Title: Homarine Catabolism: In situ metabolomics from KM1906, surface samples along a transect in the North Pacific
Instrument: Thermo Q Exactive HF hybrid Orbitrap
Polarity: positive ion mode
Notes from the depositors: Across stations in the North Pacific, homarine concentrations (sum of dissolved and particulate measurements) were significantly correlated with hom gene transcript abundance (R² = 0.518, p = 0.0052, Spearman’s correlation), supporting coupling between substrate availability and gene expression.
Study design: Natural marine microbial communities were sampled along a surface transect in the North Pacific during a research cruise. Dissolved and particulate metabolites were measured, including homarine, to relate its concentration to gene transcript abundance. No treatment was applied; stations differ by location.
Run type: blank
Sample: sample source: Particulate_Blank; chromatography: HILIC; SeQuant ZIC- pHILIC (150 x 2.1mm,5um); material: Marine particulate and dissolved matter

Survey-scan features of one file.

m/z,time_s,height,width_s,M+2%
627.837,847,8.3e4,12,-
759.951,847,7.7e4,9,-
586.811,847,7.2e4,20,-
692.967,847,6.2e4,18,-
724.856,847,5.7e4,18,-
454.889,847,5.3e4,6,-
227.265,848,1.1e5,14,-
335.964,848,9.5e4,27,-
367.908,848,9.3e4,21,-
231.994,848,7.6e4,15,-
268.942,848,7.5e4,6,-
489.926,848,6.1e4,23,-
815.854,849,1.7e5,22,-
716.835,849,1.6e5,17,-
708.497,849,1.5e5,14,-
482.966,849,1.4e5,30,-
384.920,849,1.3e5,23,-
367.971,849,1.3e5,29,-
712.951,849,1.3e5,15,-
766.992,849,1.1e5,16,-
694.865,849,7.8e4,12,-
396.901,849,7.2e4,31,-
653.972,849,6.8e4,14,-
101.985,849,6.3e4,7,-
718.833,849,5.4e4,6,-
134.027,849,1.7e5,24,-
512.879,849,1.5e5,24,-
461.928,849,1.4e5,42,-
511.847,849,9.7e4,8,-
353.056,849,9.1e4,37,-
370.902,849,7.4e4,22,-
74.033,849,6.5e4,19,-
601.840,849,6.3e4,9,-
222.967,849,6.0e4,31,-
115.557,849,4.4e4,7,-
70.066,850,1.4e5,30,-
798.824,850,1.3e5,20,-
83.536,850,1.1e5,12,-
712.891,850,8.0e4,21,-
179.010,850,7.6e4,37,-
96.056,850,7.3e4,19,-
818.447,850,6.9e4,8,-
120.056,850,6.0e4,6,-
594.502,850,5.8e4,11,-
628.886,850,5.7e4,25,-
828.881,851,1.3e5,21,-
710.994,851,1.0e5,18,-
95.061,851,9.5e4,12,-
96.045,851,7.8e4,32,-
264.013,851,6.9e4,36,-
180.073,851,6.9e4,33,-
644.958,851,5.5e4,8,-
84.056,851,5.4e4,7,-
395.951,852,1.4e5,30,-
482.002,852,7.4e4,23,-
77.039,852,6.3e4,15,-
292.014,853,1.6e5,59,-
261.997,853,1.1e5,43,-
353.928,853,8.7e4,25,-
247.025,853,8.1e4,43,-
800.821,853,6.8e4,13,-
156.138,853,6.5e4,20,-
600.890,854,8.7e4,28,-
416.079,854,7.2e4,29,-
271.275,854,5.7e4,14,-
124.003,854,3.6e4,6,-
262.034,855,1.7e5,43,-
513.893,855,1.3e5,16,-
472.879,855,1.2e5,20,-
199.180,855,5.9e4,10,-
814.803,855,5.1e4,12,-
525.893,855,4.9e4,5,-
334.972,855,4.9e4,9,-
320.988,855,4.3e4,8,-
436.879,856,1.7e5,38,-
220.971,856,1.1e5,41,-
817.850,856,9.8e4,22,-
216.095,856,7.7e4,14,-
241.004,856,7.4e4,37,-
228.232,856,5.4e4,43,-
135.102,856,4.5e4,20,-
294.946,856,4.2e4,10,-
478.908,856,3.8e4,7,-
251.991,857,1.7e5,86,-
75.100,857,1.0e5,41,-
576.976,857,6.4e4,6,-
601.842,857,5.5e4,7,-
61.048,857,4.9e4,14,-
130.050,858,4.9e4,27,-
99.067,858,3.1e4,13,-
235.950,858,1.0e5,38,-
694.863,858,5.5e4,5,-
462.929,858,5.5e4,18,-
404.987,858,5.0e4,21,-
101.071,858,4.9e4,24,-
597.897,859,7.2e4,6,-
98.072,859,6.9e4,17,-
213.969,859,4.6e4,22,-
397.915,859,4.2e4,14,-
322.946,860,1.1e5,24,-
816.952,860,6.7e4,5,-
223.012,860,5.2e4,16,-
700.904,860,4.0e4,6,-
220.024,861,1.5e5,38,-
239.018,861,8.2e4,34,-
322.934,861,7.8e4,47,-
356.922,861,4.8e4,31,-
205.998,861,4.7e4,22,-
499.824,861,4.3e4,5,-
397.949,861,4.0e4,17,-
205.001,862,9.8e4,48,-
543.903,862,8.2e4,11,-
83.039,862,5.5e4,8,-
398.911,862,5.0e4,15,-
81.521,862,4.8e4,14,-
470.867,862,2.8e4,5,-
364.962,863,5.3e4,20,-
701.863,863,4.5e4,5,-
492.324,863,4.1e4,31,-
486.859,863,3.9e4,19,-
93.041,863,3.9e4,23,-
379.875,863,3.7e4,11,-
234.133,863,2.8e4,5,-
216.095,864,7.2e4,9,-
274.932,864,3.6e4,10,-
223.977,865,1.7e5,68,-
256.264,865,1.2e5,27,-
246.028,865,1.2e5,43,-
87.092,865,5.2e4,53,-
199.180,865,5.1e4,26,-
278.012,865,4.9e4,12,-
105.034,865,4.7e4,36,-
98.985,865,4.2e4,11,-
181.122,865,3.3e4,6,-
363.960,866,1.6e5,50,-
277.199,866,1.4e5,39,-
385.935,866,1.2e5,42,-
379.938,866,9.6e4,24,-
220.133,866,8.1e4,8,-
150.027,866,7.2e4,83,-
381.971,866,7.0e4,35,-
205.993,866,6.1e4,28,-
424.263,866,5.0e4,27,-
120.957,866,4.0e4,8,-
420.964,866,3.4e4,13,-
342.942,866,3.4e4,12,-
146.980,867,1.9e5,297,-
219.978,867,8.5e4,46,-
226.180,867,1.4e5,100,-
585.877,867,5.5e4,9,-
104.049,867,5.4e4,17,-
163.968,867,5.3e4,14,-
142.939,867,4.5e4,25,-
264.031,867,4.4e4,7,-
297.897,867,3.8e4,26,-
581.865,868,4.7e4,7,-
293.098,868,3.6e4,13,-
131.118,868,3.2e4,5,-
170.118,868,3.0e4,17,-
198.185,868,2.9e4,5,-
400.912,869,8.7e4,50,-
281.920,869,7.8e4,11,-
183.102,869,2.9e4,8,-
95.050,870,1.7e5,39,-
343.154,870,5.7e4,5,-
120.056,870,4.6e4,27,-
261.989,870,4.5e4,64,-
290.269,870,4.2e4,38,-
110.072,870,3.3e4,17,-
101.028,870,3.0e4,10,-
227.183,871,3.4e4,6,-
313.144,872,1.1e5,228,-
340.945,872,1.1e5,48,-
286.001,872,9.7e4,41,-
216.095,872,6.9e4,16,-
338.912,872,6.3e4,38,-
226.976,872,5.7e4,10,-
365.958,872,5.5e4,42,-
369.050,872,5.0e4,16,-
306.975,872,3.9e4,20,-
151.096,872,3.7e4,17,-
278.969,872,3.5e4,8,-
99.056,872,3.3e4,33,-
299.981,873,1.5e5,85,-
163.075,873,1.2e5,43,-
353.937,873,8.6e4,35,-
243.978,873,6.6e4,31,-
251.985,873,5.5e4,20,-
360.181,873,3.4e4,4,-
73.065,873,3.2e4,23,-
176.056,874,6.1e4,15,-
166.098,874,5.8e4,30,-
299.931,874,5.1e4,19,-
217.107,875,9.3e4,63,-
202.180,875,6.0e4,82,-
148.060,875,4.8e4,8,-
142.048,875,3.9e4,8,-
516.851,875,3.4e4,5,-
194.085,876,1.9e5,88,-
213.098,876,1.5e5,50,-
140.004,876,1.4e5,9,-
302.014,876,5.0e4,16,-
355.934,876,4.2e4,24,-
101.028,876,4.1e4,12,-
142.123,876,3.7e4,13,-
419.316,876,2.9e4,16,-
95.050,877,1.6e5,6,-
244.191,877,1.1e5,89,-
304.978,877,9.2e4,76,-
77.039,877,7.0e4,26,-
286.967,877,6.0e4,16,-
499.824,877,4.6e4,17,-
140.067,877,4.2e4,38,-
166.050,877,3.7e4,16,-
85.051,877,3.5e4,11,-
284.295,877,3.4e4,6,-
142.996,877,3.4e4,10,-
260.988,877,1.1e5,80,-
203.150,877,7.1e4,16,-
244.975,877,6.5e4,78,-
83.018,877,6.1e4,17,-
144.138,877,3.6e4,32,-
190.107,878,1.3e5,65,-
260.952,878,3.5e4,27,-
159.062,878,3.4e4,12,-
257.920,878,3.1e4,9,-
111.541,878,3.0e4,7,-
84.056,878,2.8e4,23,-
201.963,879,4.4e4,95,-
259.955,879,4.0e4,60,-
195.088,879,3.0e4,6,-
186.185,880,3.2e4,17,-
180.073,882,3.7e4,14,-
383.400,883,5.3e4,58,-
274.932,883,4.4e4,11,-
102.536,883,4.0e4,15,-
199.053,883,3.2e4,8,-
230.065,883,3.0e4,9,-
95.050,884,1.4e5,5,-
83.039,884,4.5e4,34,-
284.197,884,2.9e4,12,-
269.035,885,1.5e5,122,-
184.170,885,6.2e4,118,-
442.884,885,4.7e4,56,-
211.097,885,4.0e4,16,-
104.107,885,3.8e4,42,-
142.048,885,3.6e4,10,-
101.028,886,4.5e4,23,-
198.185,886,3.2e4,19,-
343.296,887,5.1e4,138,-
183.033,887,3.4e4,42,-
229.199,887,3.2e4,33,-
349.969,888,8.3e4,57,-
167.107,888,3.8e4,34,-
298.947,888,3.7e4,49,-
222.058,888,3.3e4,14,-
216.095,888,6.2e4,15,-
141.114,888,4.8e4,66,-
312.041,888,4.3e4,84,-
262.050,888,3.4e4,9,-
208.127,888,3.3e4,26,-
557.865,889,3.4e4,5,-
360.181,889,3.3e4,34,-
131.118,889,2.9e4,16,-
341.994,890,5.0e4,22,-
124.004,890,4.8e4,28,-
341.104,890,4.4e4,26,-
142.123,890,3.9e4,61,-
91.029,891,3.5e4,4,-
350.965,892,8.2e4,45,-
297.049,892,4.7e4,97,-
327.994,893,7.5e4,61,-
99.041,893,3.3e4,52,-
141.006,894,1.1e5,23,-
474.965,894,3.2e4,6,-
240.142,894,3.2e4,17,-
125.020,895,8.9e4,55,-
106.038,896,3.8e4,9,-
110.060,896,3.0e4,9,-
91.055,897,1.0e5,142,-
91.030,897,5.6e4,5,-
123.112,898,3.5e4,7,-
343.971,898,3.4e4,20,-
240.957,898,4.1e4,20,-
261.997,898,3.1e4,8,-
140.015,899,3.0e4,16,-
159.022,900,7.5e4,11,-
137.057,900,6.6e4,4,-
106.087,900,6.0e4,211,-
136.062,900,4.4e4,74,-
84.056,900,4.4e4,14,-
142.996,900,3.9e4,25,-
98.097,900,3.7e4,7,-
181.048,900,3.5e4,10,-
96.056,901,7.5e4,13,-
85.052,901,7.4e4,11,-
69.045,901,6.9e4,12,-
127.073,901,5.9e4,29,-
118.123,901,3.6e4,83,-
89.035,901,3.1e4,14,-
227.257,902,5.0e4,33,-
97.077,902,4.5e4,69,-
212.165,902,4.2e4,9,-
70.041,902,3.4e4,10,-
339.264,903,5.4e4,55,-
230.140,903,3.4e4,17,-
97.051,903,3.2e4,8,-
364.945,903,3.0e4,11,-
113.071,903,3.0e4,20,-
437.997,904,4.2e4,23,-
429.974,904,2.9e4,7,-
73.532,905,1.2e5,17,-
130.086,905,4.2e4,38,-
477.906,905,4.0e4,24,-
141.074,905,4.0e4,12,-
184.075,905,3.3e4,13,-
171.138,905,3.1e4,38,-
199.054,905,2.8e4,18,-
95.050,906,1.8e5,38,-
166.071,906,1.3e5,446,-
97.040,906,8.2e4,17,-
139.123,906,6.3e4,23,-
95.546,906,5.3e4,10,-
183.035,906,3.3e4,6,-
221.024,906,3.3e4,7,-
473.964,907,6.2e4,52,-
101.028,907,4.8e4,13,-
302.014,907,3.0e4,6,-
77.039,908,5.2e4,34,-
414.981,908,3.9e4,19,-
219.979,908,3.5e4,15,-
95.086,908,5.1e4,61,-
225.980,908,4.0e4,46,-
211.097,908,3.0e4,33,-
470.882,908,3.0e4,13,-
324.077,909,8.2e4,30,-
468.905,909,6.6e4,69,-
110.072,909,4.1e4,20,-
461.928,909,3.2e4,24,-
164.136,910,3.2e4,8,-
81.521,910,2.8e4,18,-
101.028,911,5.5e4,5,-
161.014,911,3.5e4,33,-
306.975,911,3.2e4,25,-
83.018,912,7.2e4,54,-
135.102,912,4.9e4,33,-
290.269,912,4.0e4,25,-
416.080,912,3.7e4,23,-
262.050,912,3.4e4,24,-
240.142,912,2.9e4,23,-
98.985,912,2.8e4,5,-
83.039,913,4.4e4,5,-
143.004,914,7.1e4,21,-
144.138,914,3.6e4,6,-
181.122,914,3.5e4,47,-
131.118,914,3.4e4,10,-
115.557,914,2.9e4,5,-
216.095,915,6.2e4,22,-
197.992,915,4.0e4,7,-
344.916,915,3.8e4,82,-
475.962,915,3.6e4,33,-
89.060,915,2.9e4,16,-
101.028,916,4.1e4,6,-
142.048,916,4.0e4,12,-
122.097,916,3.2e4,5,-
89.035,916,3.0e4,16,-
336.326,917,4.9e4,68,-
90.526,917,9.9e4,21,-
274.274,919,4.4e4,56,-
167.107,919,3.2e4,6,-
141.006,920,1.2e5,31,-
126.035,920,3.7e4,58,-
73.532,921,1.1e5,17,-
262.985,921,4.2e4,60,-
257.921,921,3.8e4,45,-
84.064,921,3.6e4,23,-
195.025,922,7.5e4,55,-
419.315,922,3.4e4,10,-
223.987,922,3.1e4,15,-
242.020,922,3.0e4,5,-
357.972,923,5.4e4,114,-
101.028,923,3.5e4,12,-
142.996,923,3.4e4,17,-
122.687,923,3.1e4,6,-
111.117,925,3.3e4,14,-
105.074,925,3.1e4,8,-
123.117,925,2.9e4,10,-
155.107,925,2.8e4,6,-
470.901,927,3.6e4,56,-
101.071,928,3.6e4,26,-
167.107,928,3.0e4,16,-
74.033,928,2.8e4,11,-
99.041,929,4.0e4,24,-
110.072,929,2.9e4,13,-
101.028,931,5.7e4,27,-
93.041,931,3.2e4,32,-
183.036,931,3.2e4,10,-
140.015,931,3.1e4,15,-
181.048,931,3.1e4,5,-
343.971,932,3.2e4,14,-
